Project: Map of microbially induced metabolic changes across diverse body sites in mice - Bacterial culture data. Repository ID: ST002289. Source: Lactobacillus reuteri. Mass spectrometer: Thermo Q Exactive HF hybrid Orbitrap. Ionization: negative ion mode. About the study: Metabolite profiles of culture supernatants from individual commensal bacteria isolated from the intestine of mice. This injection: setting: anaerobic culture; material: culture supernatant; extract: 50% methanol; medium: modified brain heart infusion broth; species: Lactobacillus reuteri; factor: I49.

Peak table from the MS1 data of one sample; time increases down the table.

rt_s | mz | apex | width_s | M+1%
374 | 283.119 | 3.3e4 | 5 | -
374 | 267.091 | 2.3e4 | 5 | -
374 | 394.194 | 2.0e4 | 25 | -
374 | 358.179 | 1.4e4 | 23 | -
375 | 222.983 | 6.7e4 | 22 | -
375 | 123.911 | 4.1e4 | 5 | -
376 | 260.915 | 2.6e4 | 45 | -
376 | 442.918 | 2.4e4 | 20 | -
376 | 293.149 | 1.6e4 | 4 | -
376 | 243.061 | 1.3e4 | 5 | -
376 | 84.990 | 9.5e4 | 30 | -
376 | 634.322 | 2.4e4 | 7 | 35
376 | 112.975 | 1.8e4 | 5 | -
376 | 494.824 | 1.2e4 | 4 | -
377 | 112.963 | 5.0e4 | 3 | -
377 | 129.975 | 3.1e4 | 30 | -
377 | 374.931 | 2.8e4 | 21 | -
377 | 510.905 | 2.1e4 | 18 | -
377 | 263.139 | 1.7e4 | 4 | -
377 | 308.959 | 1.1e4 | 30 | -
377 | 234.831 | 1.1e4 | 7 | -
378 | 121.913 | 9.5e4 | 14 | -
378 | 123.911 | 4.4e4 | 4 | -
378 | 324.906 | 2.3e4 | 25 | -
378 | 165.902 | 1.7e4 | 8 | -
378 | 220.964 | 1.2e4 | 8 | -
378 | 425.202 | 1.6e4 | 4 | -
379 | 192.928 | 4.6e4 | 4 | -
379 | 224.998 | 4.1e4 | 27 | -
379 | 314.134 | 3.7e4 | 4 | -
379 | 112.975 | 3.1e4 | 5 | -
379 | 423.944 | 1.5e4 | 6 | -
379 | 108.006 | 1.2e4 | 11 | -
379 | 358.957 | 9.0e4 | 16 | 8
379 | 328.902 | 2.6e4 | 27 | -
379 | 330.898 | 1.3e4 | 10 | -
380 | 112.962 | 5.6e4 | 2 | -
380 | 734.825 | 1.5e4 | 8 | -
381 | 292.985 | 5.6e4 | 25 | -
381 | 235.119 | 3.2e4 | 5 | -
381 | 396.889 | 2.6e4 | 25 | -
381 | 562.918 | 2.5e4 | 14 | -
381 | 490.273 | 2.5e4 | 3 | -
381 | 402.911 | 2.1e4 | 20 | -
381 | 344.217 | 1.5e4 | 4 | -
381 | 152.977 | 1.5e4 | 14 | -
381 | 194.891 | 1.5e4 | 29 | -
381 | 646.879 | 1.4e4 | 15 | -
381 | 462.181 | 1.3e4 | 11 | -
381 | 426.944 | 6.2e4 | 14 | -
381 | 494.931 | 3.5e4 | 16 | -
381 | 113.989 | 3.1e4 | 17 | -
381 | 151.996 | 3.0e4 | 31 | -
381 | 317.051 | 1.8e4 | 13 | -
381 | 316.840 | 1.6e4 | 10 | -
381 | 396.893 | 1.4e4 | 20 | -
381 | 219.983 | 1.3e4 | 28 | -
381 | 398.885 | 1.3e4 | 17 | -
382 | 392.894 | 3.0e4 | 24 | -
382 | 331.001 | 2.5e4 | 7 | -
382 | 248.887 | 2.1e4 | 13 | -
382 | 630.905 | 1.7e4 | 14 | -
382 | 424.935 | 1.6e4 | 6 | -
382 | 693.231 | 1.3e4 | 6 | -
382 | 564.934 | 1.2e4 | 19 | -
382 | 460.881 | 1.1e4 | 16 | -
382 | 624.033 | 1.1e4 | 20 | -
383 | 279.108 | 9.0e4 | 5 | 14
383 | 318.950 | 8.2e4 | 17 | -
383 | 422.936 | 3.6e4 | 6 | -
383 | 490.273 | 3.2e4 | 2 | -
383 | 428.959 | 3.2e4 | 17 | -
383 | 355.957 | 2.7e4 | 18 | -
383 | 496.947 | 1.9e4 | 15 | -
383 | 113.307 | 1.5e4 | 10 | -
383 | 112.665 | 1.5e4 | 23 | -
383 | 435.892 | 1.2e4 | 18 | -
383 | 234.100 | 1.4e4 | 6 | -
384 | 356.006 | 8.2e4 | 3 | -
384 | 113.007 | 4.8e4 | 5 | -
384 | 182.976 | 4.4e4 | 23 | -
384 | 510.879 | 2.8e4 | 12 | -
384 | 630.876 | 1.9e4 | 2 | -
384 | 423.944 | 1.8e4 | 12 | -
384 | 578.866 | 1.7e4 | 14 | -
384 | 688.830 | 8.4e4 | 19 | 11
384 | 530.863 | 8.2e4 | 23 | -
384 | 557.257 | 6.6e4 | 6 | 30
384 | 598.850 | 5.7e4 | 17 | -
384 | 454.925 | 4.2e4 | 12 | -
384 | 360.972 | 4.2e4 | 23 | -
384 | 112.977 | 3.3e4 | 2 | -
384 | 614.824 | 3.1e4 | 23 | -
384 | 486.866 | 3.1e4 | 21 | -
384 | 666.838 | 3.0e4 | 12 | -
384 | 698.862 | 2.6e4 | 6 | -
384 | 625.244 | 2.6e4 | 6 | -
384 | 112.995 | 2.5e4 | 4 | -
384 | 732.856 | 2.1e4 | 6 | -
384 | 556.046 | 2.1e4 | 23 | -
384 | 327.905 | 2.0e4 | 27 | -
384 | 578.892 | 2.0e4 | 18 | -
384 | 682.811 | 2.0e4 | 22 | -
384 | 664.869 | 1.9e4 | 7 | -
384 | 706.850 | 1.6e4 | 10 | -
384 | 602.052 | 1.6e4 | 25 | -
384 | 491.931 | 1.5e4 | 12 | -
384 | 690.876 | 1.4e4 | 5 | -
385 | 386.938 | 6.2e4 | 13 | -
385 | 369.176 | 4.1e4 | 6 | -
385 | 395.892 | 3.7e4 | 16 | -
385 | 179.879 | 1.6e4 | 26 | -
385 | 464.876 | 1.5e4 | 14 | -
385 | 251.803 | 1.2e4 | 9 | -
386 | 146.908 | 1.8e4 | 25 | -
386 | 348.118 | 1.4e4 | 4 | -
386 | 437.163 | 1.4e4 | 6 | -
386 | 123.911 | 3.7e4 | 4 | -
386 | 112.975 | 3.0e4 | 10 | -
386 | 249.032 | 2.8e4 | 14 | -
386 | 181.017 | 2.0e4 | 14 | -
386 | 551.281 | 1.8e4 | 6 | -
386 | 229.118 | 1.1e4 | 8 | -
387 | 402.905 | 5.2e4 | 21 | -
387 | 112.977 | 2.9e4 | 8 | -
387 | 674.854 | 1.5e4 | 14 | -
387 | 542.244 | 1.4e4 | 4 | -
388 | 356.006 | 3.4e4 | 3 | -
388 | 562.811 | 1.2e4 | 26 | -
388 | 512.920 | 1.2e4 | 13 | -
388 | 102.948 | 9.4e4 | 9 | -
388 | 334.918 | 7.2e4 | 22 | -
388 | 401.911 | 5.5e4 | 20 | -
388 | 287.970 | 2.8e4 | 25 | -
388 | 606.867 | 2.6e4 | 18 | -
388 | 704.804 | 2.6e4 | 14 | -
388 | 179.883 | 2.3e4 | 31 | -
388 | 376.946 | 1.6e4 | 26 | -
389 | 266.931 | 6.1e4 | 24 | -
389 | 100.933 | 1.2e4 | 10 | -
389 | 112.963 | 5.7e4 | 6 | 9
389 | 342.875 | 5.4e4 | 31 | -
389 | 112.977 | 2.8e4 | 4 | -
389 | 306.156 | 2.2e4 | 3 | -
389 | 367.905 | 1.9e4 | 24 | -
389 | 352.161 | 1.5e4 | 3 | -
389 | 282.905 | 1.5e4 | 18 | -
390 | 94.980 | 4.3e4 | 4 | -
390 | 427.181 | 1.8e4 | 5 | -
390 | 426.836 | 1.2e4 | 14 | -
390 | 444.933 | 1.2e4 | 25 | -
390 | 130.963 | 1.1e4 | 12 | -
391 | 123.911 | 3.8e4 | 5 | -
391 | 569.017 | 1.3e4 | 4 | -
391 | 162.967 | 1.3e4 | 5 | -
391 | 300.191 | 6.7e4 | 13 | -
391 | 112.991 | 6.1e4 | 3 | -
391 | 112.992 | 5.7e4 | 8 | -
391 | 365.056 | 4.6e4 | 5 | -
391 | 112.992 | 4.5e4 | 4 | -
391 | 112.993 | 4.1e4 | 8 | -
391 | 112.977 | 3.6e4 | 6 | -
391 | 112.996 | 2.7e4 | 4 | -
391 | 112.997 | 2.5e4 | 5 | -
391 | 368.178 | 2.4e4 | 13 | -
391 | 112.998 | 1.8e4 | 4 | -
391 | 113.001 | 1.8e4 | 4 | -
391 | 501.030 | 1.6e4 | 5 | -
391 | 259.918 | 1.5e4 | 30 | -
391 | 112.970 | 1.3e4 | 13 | -
391 | 319.051 | 1.2e4 | 5 | -
391 | 216.098 | 1.2e4 | 3 | -
392 | 568.829 | 3.5e4 | 18 | -
392 | 433.043 | 3.1e4 | 5 | -
392 | 534.065 | 2.6e4 | 25 | -
392 | 185.056 | 2.1e4 | 6 | -
392 | 256.919 | 2.0e4 | 30 | -
392 | 249.804 | 2.0e4 | 27 | -
392 | 279.134 | 1.8e4 | 4 | -
392 | 449.017 | 1.3e4 | 4 | -
393 | 420.072 | 3.5e4 | 26 | 14
393 | 350.892 | 2.8e4 | 16 | -
393 | 198.944 | 1.8e4 | 17 | -
393 | 327.133 | 1.6e4 | 5 | -
393 | 400.086 | 1.5e4 | 13 | -
394 | 355.161 | 2.9e4 | 4 | -
394 | 129.962 | 2.8e4 | 21 | -
394 | 636.817 | 2.7e4 | 17 | -
394 | 98.906 | 1.2e4 | 12 | -
394 | 234.831 | 1.2e4 | 13 | -
394 | 104.953 | 8.1e4 | 25 | -
394 | 179.055 | 4.1e4 | 8 | -
394 | 190.842 | 1.2e4 | 14 | -
395 | 130.957 | 9.4e4 | 32 | -
395 | 268.177 | 3.1e4 | 5 | -
395 | 256.093 | 2.9e4 | 4 | -
395 | 414.064 | 2.8e4 | 12 | -
395 | 352.085 | 2.7e4 | 30 | -
396 | 281.110 | 5.7e4 | 4 | 9
396 | 331.107 | 5.5e4 | 6 | 12
